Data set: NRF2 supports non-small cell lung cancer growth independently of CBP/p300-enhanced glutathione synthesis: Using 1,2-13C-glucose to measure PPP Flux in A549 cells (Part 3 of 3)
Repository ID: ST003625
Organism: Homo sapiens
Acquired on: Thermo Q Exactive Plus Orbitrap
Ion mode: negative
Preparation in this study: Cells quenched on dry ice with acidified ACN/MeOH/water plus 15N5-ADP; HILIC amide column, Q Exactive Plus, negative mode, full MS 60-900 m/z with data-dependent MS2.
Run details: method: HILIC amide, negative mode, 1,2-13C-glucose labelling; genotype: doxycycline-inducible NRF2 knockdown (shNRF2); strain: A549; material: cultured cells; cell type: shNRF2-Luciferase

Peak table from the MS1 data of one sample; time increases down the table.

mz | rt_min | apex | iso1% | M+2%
401.078 | 1.85 | 1.9e6 | - | -
195.905 | 1.85 | 1.0e6 | - | -
216.853 | 1.85 | 7.2e5 | - | -
192.911 | 1.85 | 4.2e5 | - | -
429.073 | 1.85 | 4.9e5 | 29 | -
343.224 | 1.86 | 3.1e5 | - | -
238.913 | 1.86 | 1.0e6 | - | -
89.990 | 1.87 | 6.6e5 | - | -
90.044 | 1.87 | 3.6e5 | - | -
99.007 | 1.88 | 4.4e5 | - | -
131.034 | 1.88 | 3.1e5 | - | -
116.933 | 1.89 | 2.7e6 | - | -
125.899 | 1.89 | 4.3e5 | - | -
61.017 | 1.90 | 4.9e6 | - | -
161.935 | 1.90 | 8.2e5 | - | -
125.899 | 1.90 | 4.5e5 | - | -
249.100 | 1.91 | 3.5e5 | - | -
286.039 | 1.91 | 3.0e5 | - | -
116.934 | 1.92 | 2.3e6 | 4 | -
165.018 | 1.92 | 6.7e5 | 15 | -
112.954 | 1.92 | 6.2e5 | - | -
481.223 | 1.93 | 4.7e5 | - | -
125.899 | 1.93 | 4.4e5 | - | -
159.938 | 1.94 | 1.8e6 | - | -
61.017 | 1.94 | 5.1e6 | - | -
458.167 | 1.94 | 6.0e5 | - | -
125.096 | 1.95 | 9.1e5 | - | -
178.951 | 1.95 | 3.0e5 | - | -
116.927 | 1.95 | 3.3e6 | - | -
457.165 | 1.95 | 2.2e6 | - | -
441.201 | 1.95 | 5.3e5 | - | -
455.235 | 1.95 | 4.7e5 | - | -
591.362 | 1.95 | 3.6e5 | 32 | -
123.901 | 1.96 | 1.4e6 | - | -
624.354 | 1.96 | 1.1e6 | - | -
455.223 | 1.96 | 8.0e5 | 26 | -
158.911 | 1.97 | 1.6e6 | - | -
135.970 | 1.97 | 1.0e6 | - | -
125.899 | 1.97 | 5.2e5 | - | -
105.016 | 1.98 | 4.5e5 | - | -
180.992 | 1.98 | 3.0e5 | - | -
454.231 | 1.98 | 4.9e6 | - | -
233.103 | 1.98 | 2.1e6 | 13 | -
79.956 | 1.98 | 6.0e5 | - | -
625.357 | 1.98 | 3.9e5 | - | -
112.987 | 1.98 | 3.5e5 | - | -
195.078 | 1.98 | 4.2e5 | - | -
224.167 | 1.99 | 3.1e5 | - | -
109.040 | 1.99 | 3.7e5 | - | -
222.161 | 1.99 | 3.2e5 | - | -
282.102 | 2.00 | 3.0e5 | - | -
470.248 | 2.00 | 6.7e5 | - | -
125.899 | 2.00 | 4.6e5 | - | -
158.911 | 2.01 | 1.7e6 | - | -
65.013 | 2.01 | 2.4e6 | 5 | -
160.911 | 2.01 | 1.6e6 | - | -
93.045 | 2.02 | 3.5e5 | - | -
137.035 | 2.03 | 1.8e6 | 9 | -
415.198 | 2.06 | 5.9e5 | 22 | 29
117.055 | 2.06 | 1.2e6 | - | -
136.891 | 2.07 | 4.9e6 | - | -
61.017 | 2.07 | 4.7e6 | - | -
123.901 | 2.07 | 3.5e6 | - | -
125.899 | 2.07 | 1.2e6 | 11 | -
134.046 | 2.07 | 1.1e6 | - | -
135.970 | 2.07 | 1.0e6 | - | -
242.140 | 2.07 | 3.1e5 | - | -
187.110 | 2.07 | 3.1e5 | - | -
354.044 | 2.07 | 3.0e5 | - | -
94.924 | 2.07 | 4.0e6 | - | -
114.935 | 2.07 | 3.8e6 | - | -
134.896 | 2.07 | 4.9e5 | - | -
155.865 | 2.07 | 4.0e5 | - | -
176.961 | 2.07 | 3.2e5 | - | -
402.081 | 2.07 | 3.0e5 | - | -
224.067 | 2.07 | 1.0e6 | 16 | 8
174.963 | 2.07 | 7.3e5 | - | -
294.032 | 2.08 | 1.6e6 | 15 | 36
154.936 | 2.08 | 7.2e5 | - | -
150.886 | 2.08 | 3.9e5 | - | -
268.801 | 2.08 | 3.4e5 | - | -
194.905 | 2.08 | 2.0e6 | - | -
195.905 | 2.08 | 3.7e5 | - | -
564.343 | 2.09 | 2.1e6 | 32 | 34
699.492 | 2.09 | 4.8e5 | 43 | -
141.016 | 2.09 | 2.3e6 | - | -
152.939 | 2.09 | 2.0e6 | - | -
161.935 | 2.09 | 3.8e5 | - | -
510.355 | 2.09 | 3.4e5 | - | -
339.229 | 2.10 | 1.5e6 | 20 | -
375.206 | 2.10 | 3.9e5 | - | -
212.950 | 2.10 | 3.8e5 | - | -
61.017 | 2.10 | 4.5e6 | - | -
125.899 | 2.10 | 1.4e6 | - | -
123.901 | 2.11 | 4.0e6 | - | -
128.009 | 2.11 | 4.2e5 | - | -
132.867 | 2.11 | 4.0e6 | - | -
169.833 | 2.12 | 1.8e6 | - | -
135.894 | 2.12 | 2.5e6 | - | -
187.110 | 2.12 | 1.5e6 | - | -
